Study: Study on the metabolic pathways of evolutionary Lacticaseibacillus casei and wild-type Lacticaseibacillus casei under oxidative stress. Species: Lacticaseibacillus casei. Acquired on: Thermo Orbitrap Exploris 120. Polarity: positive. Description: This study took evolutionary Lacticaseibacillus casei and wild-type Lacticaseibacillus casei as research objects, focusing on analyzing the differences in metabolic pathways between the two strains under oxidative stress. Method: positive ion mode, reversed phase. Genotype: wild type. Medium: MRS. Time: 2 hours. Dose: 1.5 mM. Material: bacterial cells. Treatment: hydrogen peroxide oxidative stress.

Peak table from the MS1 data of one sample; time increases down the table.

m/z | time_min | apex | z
181.0970 | 2.04 | 4.2e6 | 1
290.1710 | 2.04 | 3.6e6 | 1
556.2728 | 2.04 | 2.4e6 | 1
107.0491 | 2.05 | 3.9e6 | -
219.1340 | 2.05 | 3.0e6 | 1
237.6372 | 2.05 | 1.9e6 | -
266.0111 | 2.05 | 4.1e6 | -
103.0542 | 2.06 | 8.9e6 | -
131.0491 | 2.06 | 7.6e6 | 1
227.1025 | 2.06 | 2.6e6 | -
149.0598 | 2.06 | 9.3e6 | -
118.0862 | 2.06 | 7.6e6 | -
167.0833 | 2.06 | 5.0e6 | -
167.0837 | 2.06 | 4.8e6 | -
246.0989 | 2.06 | 2.0e6 | -
272.1604 | 2.07 | 1.4e7 | -
511.2512 | 2.07 | 5.6e6 | -
473.2353 | 2.07 | 3.0e6 | 1
549.1559 | 2.07 | 2.3e6 | -
714.2351 | 2.07 | 2.3e6 | 1
550.1626 | 2.07 | 2.3e6 | 1
348.1766 | 2.07 | 3.2e6 | 1
276.1555 | 2.07 | 2.4e6 | -
310.0486 | 2.08 | 2.0e6 | -
273.1639 | 2.08 | 2.4e6 | -
98.5120 | 2.10 | 1.1e7 | -
304.1867 | 2.10 | 2.2e6 | 1
110.0200 | 2.12 | 9.2e6 | -
132.1019 | 2.12 | 6.0e6 | -
113.9637 | 2.12 | 3.0e6 | -
90.0085 | 2.12 | 2.4e6 | -
318.1661 | 2.13 | 4.6e6 | -
110.0201 | 2.13 | 9.8e6 | -
113.9637 | 2.15 | 2.8e6 | -
237.0870 | 2.16 | 6.9e6 | 1
141.9586 | 2.16 | 6.5e6 | -
113.9637 | 2.17 | 3.0e6 | -
90.0550 | 2.17 | 2.2e6 | -
290.1711 | 2.20 | 4.8e6 | 1
249.6190 | 2.20 | 2.8e6 | 2
141.9586 | 2.20 | 6.0e6 | -
260.1606 | 2.20 | 2.5e6 | -
303.1664 | 2.20 | 2.1e6 | 1
141.9586 | 2.23 | 6.2e6 | -
76.0394 | 2.24 | 1.9e6 | -
113.9637 | 2.25 | 3.1e6 | -
98.5121 | 2.26 | 1.4e7 | -
141.9587 | 2.26 | 6.3e6 | -
246.1449 | 2.26 | 5.6e6 | 1
334.1611 | 2.26 | 4.1e6 | 1
203.1391 | 2.26 | 2.3e6 | 1
141.9587 | 2.27 | 6.5e6 | -
132.1020 | 2.27 | 5.3e6 | -
113.9638 | 2.27 | 3.0e6 | -
259.1527 | 2.28 | 2.3e6 | -
286.1763 | 2.29 | 3.6e6 | 1
348.1768 | 2.30 | 4.7e6 | 1
90.5070 | 2.30 | 3.2e6 | -
390.1868 | 2.33 | 2.2e6 | 1
469.2409 | 2.33 | 1.9e6 | -
290.1712 | 2.33 | 2.9e6 | 1
141.9587 | 2.35 | 6.0e6 | -
373.2085 | 2.35 | 2.4e6 | 1
88.5091 | 2.36 | 2.6e6 | -
224.0918 | 2.37 | 2.8e6 | 1
430.2300 | 2.39 | 3.5e6 | -
317.1822 | 2.39 | 1.2e7 | 1
288.1920 | 2.40 | 3.9e6 | 1
141.9587 | 2.41 | 5.8e6 | -
132.1020 | 2.41 | 4.8e6 | -
332.1818 | 2.41 | 3.8e6 | 1
219.1340 | 2.42 | 5.0e6 | 1
162.1490 | 2.42 | 2.3e6 | 1
334.1975 | 2.42 | 3.8e6 | 1
233.1497 | 2.42 | 2.1e6 | 1
143.1180 | 2.43 | 4.8e6 | 1
295.1291 | 2.45 | 7.3e6 | 1
445.2410 | 2.45 | 2.6e6 | 1
152.0707 | 2.45 | 2.3e6 | 1
113.9637 | 2.47 | 2.6e6 | -
171.1129 | 2.47 | 2.3e6 | -
274.1762 | 2.48 | 2.9e6 | 1
141.9586 | 2.49 | 5.6e6 | -
320.1818 | 2.49 | 4.0e6 | 1
99.5123 | 2.49 | 2.4e6 | -
311.1239 | 2.50 | 3.8e6 | 1
303.1665 | 2.50 | 2.1e6 | 1
392.0969 | 2.51 | 1.9e6 | -
246.1449 | 2.52 | 2.5e6 | 1
318.1661 | 2.52 | 6.0e6 | 1
395.2004 | 2.52 | 1.8e6 | 2
209.0921 | 2.55 | 4.6e6 | -
394.6987 | 2.55 | 4.3e6 | -
173.1285 | 2.55 | 2.1e6 | 2
247.1289 | 2.57 | 8.4e6 | 1
261.1446 | 2.57 | 3.6e6 | 1
215.1027 | 2.57 | 1.9e6 | 1
400.2193 | 2.59 | 6.5e6 | 1
613.2946 | 2.62 | 1.9e6 | 1
98.5121 | 2.63 | 1.0e7 | -
